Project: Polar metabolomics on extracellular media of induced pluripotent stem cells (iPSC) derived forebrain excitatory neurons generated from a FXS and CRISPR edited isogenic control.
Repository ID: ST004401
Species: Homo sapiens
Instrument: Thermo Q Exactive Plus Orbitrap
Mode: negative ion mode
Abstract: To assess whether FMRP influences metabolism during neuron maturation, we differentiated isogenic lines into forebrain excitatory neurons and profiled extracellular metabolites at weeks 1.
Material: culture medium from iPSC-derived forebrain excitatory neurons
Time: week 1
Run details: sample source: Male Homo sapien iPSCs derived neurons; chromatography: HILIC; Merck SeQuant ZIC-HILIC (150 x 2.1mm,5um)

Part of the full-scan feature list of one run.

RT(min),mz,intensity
0.13,166.053,1.4e6
0.21,134.046,4.5e5
0.23,106.040,1.6e7
0.52,123.055,7.3e5
0.52,134.046,4.5e5
0.69,82.028,9.9e5
1.08,106.040,1.6e7
1.08,107.035,6.6e6
1.08,132.056,3.5e6
1.08,91.029,2.1e6
1.08,117.020,2.8e5
1.15,145.051,3.0e6
1.15,82.028,1.3e6
1.15,134.046,4.2e5
1.27,82.040,7.8e5
1.27,134.046,3.8e5
1.37,82.028,1.0e6
1.44,106.040,1.7e7
1.44,132.056,4.2e6
1.44,120.056,1.6e6
1.56,94.979,7.3e5
1.59,82.028,1.1e6
1.59,117.020,2.7e5
1.61,106.040,1.5e7
1.61,105.045,1.3e6
1.66,166.053,1.4e6
1.88,134.046,3.5e5
1.88,265.148,9.9e5
1.90,297.153,3.8e5
1.95,145.051,3.3e6
1.95,92.024,1.3e6
1.95,94.979,6.9e5
1.98,374.245,8.7e5
2.00,227.201,4.4e5
2.02,236.096,2.8e6
2.05,199.170,7.7e5
2.05,705.234,3.2e5
2.09,106.040,3.5e7
2.09,107.035,1.5e7
2.09,83.024,7.5e6
